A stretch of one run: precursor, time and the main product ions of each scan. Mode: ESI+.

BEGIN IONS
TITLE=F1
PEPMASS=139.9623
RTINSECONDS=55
67.3378 100
67.3921 15
95.9751 13
96.0087 3
END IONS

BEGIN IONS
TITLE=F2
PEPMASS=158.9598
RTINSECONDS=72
72.9883 100
95.9740 33
97.9661 35
116.9756 16
131.0825 31
140.9601 34
END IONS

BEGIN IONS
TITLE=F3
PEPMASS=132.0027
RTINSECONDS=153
72.9370 100
87.3981 11
90.9752 34
END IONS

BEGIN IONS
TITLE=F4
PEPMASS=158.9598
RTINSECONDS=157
55.0531 9
83.9416 60
96.9584 100
97.9678 9
116.9730 6
END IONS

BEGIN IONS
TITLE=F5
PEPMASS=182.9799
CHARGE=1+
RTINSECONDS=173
96.9359 53
97.9699 100
120.9513 44
123.0791 41
132.0419 12
141.9557 11
END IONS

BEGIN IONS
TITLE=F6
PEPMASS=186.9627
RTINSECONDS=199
85.0246 100
85.0712 5
100.9273 52
116.9262 32
END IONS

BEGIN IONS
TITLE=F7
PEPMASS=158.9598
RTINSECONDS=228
55.9314 26
70.0222 74
72.9333 100
95.0441 52
95.9739 21
99.9379 17
END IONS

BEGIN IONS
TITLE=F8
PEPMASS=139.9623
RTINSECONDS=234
95.9696 6
104.0066 59
121.0280 100
121.0527 59
END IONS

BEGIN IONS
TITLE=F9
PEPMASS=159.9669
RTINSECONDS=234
56.9454 22
97.9675 100
100.9314 18
END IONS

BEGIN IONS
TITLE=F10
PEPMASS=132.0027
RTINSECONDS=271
69.0696 100
69.1185 5
88.0148 16
END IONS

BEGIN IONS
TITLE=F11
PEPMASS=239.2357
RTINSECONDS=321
59.7292 23
116.9615 29
197.8928 100
197.9627 12
END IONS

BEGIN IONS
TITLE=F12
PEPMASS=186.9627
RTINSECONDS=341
55.9348 100
83.0934 85
96.9579 25
END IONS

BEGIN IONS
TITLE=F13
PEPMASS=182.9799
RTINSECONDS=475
85.0208 15
93.9713 16
97.9684 100
127.0546 15
141.9528 3
END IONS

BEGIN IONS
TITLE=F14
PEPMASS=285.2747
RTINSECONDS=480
55.0538 8
91.0606 37
133.9068 100
182.8670 31
END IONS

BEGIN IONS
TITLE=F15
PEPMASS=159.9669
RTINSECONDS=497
56.9449 48
57.2559 4
57.5013 4
97.9659 100
100.9310 29
END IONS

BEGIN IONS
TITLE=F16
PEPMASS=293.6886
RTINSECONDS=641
81.0684 23
102.0910 100
110.0639 47
145.0485 31
162.0701 31
164.8470 18
200.9429 4
202.1047 6
228.1225 14
END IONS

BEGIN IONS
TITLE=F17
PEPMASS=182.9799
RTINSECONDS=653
56.9445 8
94.2248 11
97.9691 100
141.9586 35
END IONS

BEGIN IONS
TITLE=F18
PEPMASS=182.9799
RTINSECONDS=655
96.9322 5
97.9682 100
102.1026 11
137.9583 33
END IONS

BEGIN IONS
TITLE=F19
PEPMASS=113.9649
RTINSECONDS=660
72.9346 100
END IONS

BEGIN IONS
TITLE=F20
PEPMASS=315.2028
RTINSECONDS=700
81.0711 100
102.1317 4
123.1135 17
125.0770 7
145.0500 9
189.0771 10
202.1081 41
225.9697 7
244.1052 10
247.1688 10
END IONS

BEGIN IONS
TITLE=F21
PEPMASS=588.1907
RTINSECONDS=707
154.0563 9
231.0786 100
256.1608 21
276.1048 5
316.1535 12
406.1685 24
END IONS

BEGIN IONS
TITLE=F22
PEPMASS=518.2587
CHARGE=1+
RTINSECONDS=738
85.0781 47
125.0670 28
163.0844 30
168.0778 39
207.1111 100
225.1219 41
247.1349 32
249.8855 13
250.1160 26
262.0096 26
268.1259 9
278.1122 23
296.1242 31
334.3445 5
353.1930 4
END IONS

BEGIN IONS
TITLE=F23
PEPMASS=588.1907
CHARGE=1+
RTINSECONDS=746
95.0593 10
137.0108 9
158.0876 10
162.0955 4
230.8220 6
231.0750 100
231.9635 7
232.1079 20
233.0898 15
233.1169 12
247.0767 16
252.0873 4
259.0697 8
384.1194 6
388.1345 4
406.1458 3
END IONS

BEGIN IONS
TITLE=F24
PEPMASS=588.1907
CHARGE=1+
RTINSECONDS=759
86.0970 19
115.8487 6
137.0170 21
196.0828 17
231.0722 100
231.1696 5
231.2115 6
232.1128 6
232.7609 3
283.1098 28
388.1562 4
424.1818 5
424.2746 3
452.1664 14
END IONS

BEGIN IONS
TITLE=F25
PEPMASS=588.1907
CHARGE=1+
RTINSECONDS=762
71.0666 15
95.0579 8
113.0762 6
131.0772 3
179.0456 14
185.1975 4
231.0759 100
231.2910 3
232.1029 10
234.1405 3
412.1009 31
END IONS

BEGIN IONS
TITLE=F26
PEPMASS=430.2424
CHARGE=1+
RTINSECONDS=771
57.0659 20
59.0108 18
81.0717 22
84.0827 22
102.0882 26
115.0377 29
123.1154 64
123.1577 35
159.0635 55
216.1192 100
217.1319 4
END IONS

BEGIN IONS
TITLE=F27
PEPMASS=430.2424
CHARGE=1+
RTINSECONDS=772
81.0718 20
99.0485 6
102.0914 14
123.1218 2
124.0391 16
159.0657 34
216.1187 100
217.1900 8
217.2742 6
217.9222 2
END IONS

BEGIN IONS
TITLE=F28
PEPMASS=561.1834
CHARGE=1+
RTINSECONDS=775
97.0677 12
115.0853 37
215.0328 13
229.1154 7
231.0761 6
271.0193 100
271.2280 2
271.2826 3
274.0077 5
288.0424 4
289.0472 10
296.1024 7
385.0855 4
413.2364 13
END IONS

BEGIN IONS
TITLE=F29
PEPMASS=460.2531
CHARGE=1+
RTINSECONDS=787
81.0714 5
99.0386 10
102.0901 100
103.1267 4
123.1126 20
128.1052 23
159.0604 22
END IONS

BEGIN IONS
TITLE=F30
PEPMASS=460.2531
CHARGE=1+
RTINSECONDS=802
81.0672 19
84.0794 30
102.0054 7
102.0909 100
123.1153 18
128.1040 22
145.0437 9
157.0655 13
159.0605 12
406.2903 5
END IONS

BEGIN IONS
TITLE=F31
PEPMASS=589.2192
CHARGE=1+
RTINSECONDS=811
81.0347 23
112.0884 13
115.0880 6
168.1010 5
175.1124 21
204.0797 12
231.0770 73
232.0724 20
300.1626 19
317.1889 100
406.1720 22
453.2118 30
454.1883 10
455.8867 5
END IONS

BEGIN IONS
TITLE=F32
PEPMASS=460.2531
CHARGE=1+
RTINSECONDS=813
62.0597 36
102.0941 100
123.1195 38
128.1022 8
298.1596 8
337.7373 7
401.0725 8
END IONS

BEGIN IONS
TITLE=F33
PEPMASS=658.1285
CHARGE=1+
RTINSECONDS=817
181.9925 22
204.9729 61
222.0546 26
232.9692 46
261.9960 6
262.9902 7
275.0009 11
276.0174 100
279.0558 66
288.9829 30
299.0139 45
302.0193 16
318.7928 7
319.0689 37
328.9986 27
332.0154 12
344.0226 34
345.0204 17
346.0278 56
347.0341 23
362.0508 65
370.0680 6
370.1633 10
379.0931 19
396.0458 16
415.2684 11
417.0801 37
418.0937 47
446.0829 9
482.0494 69
504.0972 16
505.0662 22
521.1218 27
521.2111 6
522.1144 47
523.2820 13
END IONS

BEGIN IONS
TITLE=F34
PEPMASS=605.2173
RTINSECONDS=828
70.0691 8
72.0813 68
96.0930 5
153.0274 7
154.0433 24
156.0711 19
158.0921 41
166.0811 54
178.0916 29
226.1051 7
231.0645 23
232.1081 30
258.1465 11
270.1506 100
272.0217 22
311.1361 25
316.1603 26
333.1913 15
333.8595 31
452.1721 51
469.1877 45
END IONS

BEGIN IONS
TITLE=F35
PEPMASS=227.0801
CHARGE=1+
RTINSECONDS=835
140.0393 8
167.0584 100
195.0529 19
END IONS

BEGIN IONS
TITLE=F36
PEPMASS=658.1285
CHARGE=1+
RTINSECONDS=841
85.0784 15
113.0916 18
210.9632 5
230.0933 19
240.0097 19
246.9978 15
249.9813 7
253.0430 7
258.9938 63
275.0309 49
276.0215 4
292.0304 11
297.0807 7
305.0040 36
308.0734 76
318.0355 5
319.0614 38
320.0554 10
320.1047 5
320.1676 9
321.0243 7
330.0059 6
337.9409 16
346.0359 100
347.0314 23
353.0984 33
399.4409 5
417.0562 19
421.0357 14
431.8181 4
459.0912 17
564.3110 23
END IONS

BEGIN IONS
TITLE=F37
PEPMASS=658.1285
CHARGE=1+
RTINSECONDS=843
60.0799 83
83.0606 70
98.0564 19
100.0876 36
112.0864 100
128.0333 29
171.0109 9
182.0086 29
203.1042 14
224.0155 15
233.0172 89
249.9881 10
276.0214 77
281.0609 39
292.0414 26
300.9738 40
301.0070 34
302.0187 23
303.0294 63
314.0128 21
318.0060 17
319.0457 47
320.0473 23
323.0843 61
336.0521 7
341.1014 57
346.0327 55
347.0311 99
363.0524 17
379.0721 37
386.0868 11
424.0620 11
434.0977 22
454.0515 40
459.0867 25
522.1078 15
END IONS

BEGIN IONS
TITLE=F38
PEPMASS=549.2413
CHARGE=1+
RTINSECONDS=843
137.0453 3
183.1537 4
189.0358 39
246.2676 3
265.0830 100
334.1771 15
388.2062 13
END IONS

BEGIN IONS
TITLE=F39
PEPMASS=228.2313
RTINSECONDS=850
69.0678 30
141.0492 12
167.0615 100
186.1037 14
196.1955 21
END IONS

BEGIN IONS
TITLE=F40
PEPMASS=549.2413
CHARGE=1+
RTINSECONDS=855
84.0748 25
85.0667 26
161.0519 55
171.0289 3
189.0362 100
200.1746 8
286.0881 11
290.1591 27
334.1728 20
388.1946 27
414.8045 4
513.2155 5
END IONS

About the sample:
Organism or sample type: Streptomyces sp.
MS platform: 6530A Q-TOF LC/MS
Study: Mexican Actinobacterial Isolates
